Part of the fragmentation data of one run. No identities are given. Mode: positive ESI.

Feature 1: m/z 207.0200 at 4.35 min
> 115.9640 / 100
> 133.9744 / 24
> 165.9906 / 4
> 184.0010 / 6

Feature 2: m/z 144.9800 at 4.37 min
> 62.9294 / 22
> 103.9555 / 12
> 120.9652 / 7
> 121.9659 / 100

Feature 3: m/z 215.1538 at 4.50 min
> 50.0544 / 4
> 55.9245 / 4
> 123.1246 / 5
> 126.9111 / 5
> 151.9395 / 6
> 215.1539 / 100

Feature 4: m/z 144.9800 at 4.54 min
> 62.9294 / 18
> 103.9555 / 12
> 121.9660 / 100

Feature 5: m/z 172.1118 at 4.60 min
> 72.0446 / 8
> 89.0708 / 10
> 116.9719 / 7
> 172.1119 / 100

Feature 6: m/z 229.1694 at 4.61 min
> 200.1296 / 3
> 229.1698 / 100

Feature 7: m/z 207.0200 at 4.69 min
> 115.9639 / 100
> 133.9745 / 31
> 165.9905 / 3
> 184.0017 / 13

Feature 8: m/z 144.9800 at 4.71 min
> 62.9293 / 16
> 103.9554 / 14
> 120.9648 / 4
> 121.9660 / 100

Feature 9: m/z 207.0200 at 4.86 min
> 115.9640 / 100
> 133.9745 / 26
> 138.9803 / 3
> 165.9908 / 4
> 184.0017 / 12

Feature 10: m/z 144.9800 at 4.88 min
> 62.9294 / 20
> 103.9554 / 13
> 120.9649 / 5
> 121.9660 / 100

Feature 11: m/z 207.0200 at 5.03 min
> 115.9639 / 100
> 133.9745 / 28
> 165.9906 / 4
> 184.0015 / 12

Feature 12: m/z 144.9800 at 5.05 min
> 62.9293 / 17
> 103.9554 / 10
> 120.9649 / 8
> 121.9660 / 100

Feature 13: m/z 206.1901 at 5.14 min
> 115.9639 / 92
> 133.9745 / 25
> 140.0971 / 3
> 165.9913 / 5
> 179.1957 / 3
> 184.0014 / 11
> 206.1901 / 100

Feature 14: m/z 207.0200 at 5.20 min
> 115.9640 / 100
> 133.9744 / 24
> 165.9904 / 7
> 184.0004 / 7

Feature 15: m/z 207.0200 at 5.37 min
> 115.9639 / 100
> 133.9744 / 35
> 165.9910 / 12
> 184.0017 / 18

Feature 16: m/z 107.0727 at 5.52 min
> 68.0331 / 5
> 92.0497 / 7
> 93.0573 / 7
> 107.0729 / 100

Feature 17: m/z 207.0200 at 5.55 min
> 115.9639 / 100
> 116.9718 / 3
> 133.9743 / 31
> 156.9900 / 3
> 165.9908 / 9
> 184.0014 / 13

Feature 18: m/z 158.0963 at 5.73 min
> 57.0702 / 2
> 57.9384 / 2
> 102.0910 / 13
> 117.9586 / 3
> 158.0962 / 100

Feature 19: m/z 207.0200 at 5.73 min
> 113.9637 / 8
> 115.9639 / 100
> 133.9744 / 31
> 134.0968 / 4
> 147.0919 / 3
> 148.0873 / 3
> 156.9912 / 3
> 164.0822 / 10
> 165.0776 / 13
> 165.0896 / 4
> 165.1015 / 4
> 165.1139 / 11
> 165.9917 / 9
> 166.0980 / 9
> 184.0019 / 10
> 190.0977 / 9

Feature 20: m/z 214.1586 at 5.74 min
> 90.0831 / 3
> 97.9808 / 3
> 127.9437 / 4
> 173.0820 / 4
> 186.1017 / 6
> 214.1585 / 100

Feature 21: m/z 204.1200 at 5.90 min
> 72.9373 / 7
> 112.9666 / 6
> 113.9636 / 100
> 122.0710 / 5
> 131.9741 / 39
> 154.9901 / 7

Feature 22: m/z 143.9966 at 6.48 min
> 56.9651 / 6
> 60.9580 / 8
> 62.9294 / 14
> 78.9971 / 4
> 79.0180 / 16
> 83.9299 / 4
> 84.9597 / 100
> 88.0232 / 8
> 97.0076 / 17
> 102.0126 / 4
> 102.9482 / 4
> 102.9702 / 16
> 103.9553 / 11
> 120.0233 / 44
> 120.9648 / 13
> 121.9660 / 84
> 122.0191 / 94

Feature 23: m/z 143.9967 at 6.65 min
> 60.9580 / 4
> 78.9971 / 5
> 84.9597 / 100
> 97.0075 / 22
> 102.0130 / 7
> 102.9482 / 5
> 102.9702 / 18
> 120.0235 / 61
> 120.9650 / 5
> 120.9808 / 7
> 121.9660 / 33
> 122.0191 / 78

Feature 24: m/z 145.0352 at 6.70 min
> 62.9294 / 5
> 84.9598 / 17
> 97.0075 / 8
> 121.9661 / 25
> 122.0192 / 100
> 145.0354 / 3

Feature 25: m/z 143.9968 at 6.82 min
> 83.9298 / 5
> 84.9598 / 100
> 97.0076 / 13
> 102.9482 / 4
> 102.9703 / 18
> 119.9508 / 5
> 120.0235 / 38
> 120.9809 / 6
> 121.9660 / 9
> 122.0192 / 39

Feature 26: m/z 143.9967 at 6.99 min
> 84.9597 / 100
> 97.0074 / 8
> 102.9483 / 5
> 102.9703 / 17
> 120.0235 / 32
> 120.9813 / 4
> 121.9664 / 4
> 122.0191 / 30

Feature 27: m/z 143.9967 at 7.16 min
> 78.9971 / 4
> 83.9303 / 3
> 84.9597 / 100
> 97.0076 / 10
> 102.9702 / 20
> 120.0235 / 37
> 120.9809 / 7
> 121.9662 / 6
> 122.0191 / 31

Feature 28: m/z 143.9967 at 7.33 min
> 84.9597 / 100
> 97.0076 / 11
> 102.9703 / 17
> 120.0235 / 42
> 120.9808 / 7
> 121.9659 / 5
> 122.0191 / 36

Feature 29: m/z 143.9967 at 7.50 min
> 84.9597 / 100
> 97.0076 / 12
> 102.9701 / 19
> 120.0234 / 33
> 120.9807 / 5
> 121.9659 / 4
> 122.0191 / 34

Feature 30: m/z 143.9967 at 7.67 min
> 84.9597 / 100
> 97.0076 / 10
> 102.9700 / 15
> 120.0234 / 35
> 120.9808 / 5
> 121.9659 / 4
> 122.0191 / 30

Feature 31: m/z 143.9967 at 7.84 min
> 84.9597 / 100
> 97.0076 / 11
> 102.9701 / 17
> 120.0234 / 33
> 120.9809 / 8
> 121.9662 / 5
> 122.0191 / 29

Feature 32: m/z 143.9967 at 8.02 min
> 84.9597 / 100
> 97.0074 / 10
> 102.9701 / 14
> 120.0235 / 35
> 120.9808 / 6
> 122.0191 / 29

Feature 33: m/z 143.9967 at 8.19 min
> 84.9597 / 100
> 97.0076 / 8
> 102.9702 / 17
> 120.0235 / 30
> 120.9806 / 6
> 122.0190 / 27

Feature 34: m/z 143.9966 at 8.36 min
> 84.9597 / 100
> 97.0075 / 11
> 102.9702 / 15
> 120.0235 / 30
> 120.9808 / 6
> 122.0191 / 30

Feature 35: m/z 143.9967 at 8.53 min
> 84.9597 / 100
> 97.0073 / 11
> 102.9701 / 20
> 120.0233 / 32
> 120.9807 / 6
> 122.0191 / 27

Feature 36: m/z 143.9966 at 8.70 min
> 84.9597 / 100
> 97.0075 / 11
> 102.9701 / 20
> 120.0234 / 33
> 120.9806 / 7
> 121.9662 / 4
> 122.0191 / 28

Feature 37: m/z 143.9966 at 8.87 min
> 84.9597 / 100
> 97.0075 / 12
> 102.0129 / 5
> 102.9701 / 20
> 120.0235 / 39
> 120.9807 / 6
> 121.9658 / 4
> 122.0191 / 31

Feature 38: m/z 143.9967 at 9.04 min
> 84.9597 / 100
> 97.0076 / 11
> 102.9700 / 18
> 120.0235 / 38
> 120.9807 / 5
> 121.9661 / 4
> 122.0190 / 31

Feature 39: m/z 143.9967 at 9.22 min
> 84.9597 / 100
> 97.0073 / 9
> 102.9700 / 15
> 120.0234 / 33
> 120.9808 / 6
> 122.0191 / 30

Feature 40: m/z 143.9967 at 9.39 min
> 84.9597 / 100
> 97.0075 / 10
> 102.9702 / 18
> 120.0234 / 34
> 120.9807 / 6
> 122.0191 / 29

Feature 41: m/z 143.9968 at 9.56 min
> 84.9598 / 100
> 97.0076 / 12
> 102.0132 / 4
> 102.9702 / 22
> 120.0235 / 34
> 120.9807 / 7
> 122.0192 / 32

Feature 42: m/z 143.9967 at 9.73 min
> 84.9597 / 100
> 97.0076 / 12
> 102.9702 / 20
> 120.0234 / 32
> 120.9811 / 4
> 121.9659 / 5
> 122.0191 / 31

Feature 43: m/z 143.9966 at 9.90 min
> 78.9970 / 4
> 84.9597 / 100
> 97.0075 / 12
> 102.0127 / 3
> 102.9702 / 14
> 120.0233 / 46
> 120.9807 / 7
> 121.9659 / 16
> 122.0190 / 52

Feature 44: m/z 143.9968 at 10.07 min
> 60.9581 / 6
> 62.9295 / 5
> 79.0181 / 19
> 84.9597 / 100
> 88.0233 / 4
> 97.0076 / 17
> 98.0599 / 3
> 102.9700 / 16
> 103.0538 / 4
> 103.9557 / 6
> 120.0233 / 48
> 120.1476 / 3
> 120.9648 / 6
> 120.9807 / 4
> 121.9660 / 68
> 122.0191 / 90

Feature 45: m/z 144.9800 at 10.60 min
> 62.9294 / 22
> 103.9555 / 14
> 121.9660 / 100
> 144.9820 / 5

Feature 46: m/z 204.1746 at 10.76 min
> 72.9373 / 6
> 113.9637 / 100
> 131.9741 / 44
> 154.9900 / 8
> 204.1746 / 82

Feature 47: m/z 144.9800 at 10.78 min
> 62.9294 / 19
> 103.9555 / 13
> 121.9661 / 100
> 144.9820 / 5

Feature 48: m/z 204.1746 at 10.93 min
> 72.9373 / 4
> 113.9637 / 76
> 131.9742 / 30
> 134.0963 / 3
> 154.9897 / 6
> 168.1325 / 3
> 174.7837 / 2
> 204.1747 / 100

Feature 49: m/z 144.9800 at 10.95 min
> 62.9294 / 20
> 103.9555 / 14
> 121.9661 / 100
> 144.9822 / 4

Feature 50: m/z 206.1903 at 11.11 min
> 113.9633 / 3
> 115.9639 / 73
> 133.9744 / 13
> 135.9914 / 2
> 165.9901 / 3
> 174.2149 / 3
> 184.0019 / 11
> 206.1905 / 100

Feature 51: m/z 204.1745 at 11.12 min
> 72.9372 / 5
> 90.9477 / 3
> 113.9636 / 78
> 131.9741 / 29
> 134.0963 / 5
> 148.1119 / 3
> 154.9901 / 3
> 204.1745 / 100

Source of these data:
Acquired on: Q Exactive
Run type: blank
Method: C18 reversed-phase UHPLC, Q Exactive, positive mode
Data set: SEED - Rat Cecum
Repository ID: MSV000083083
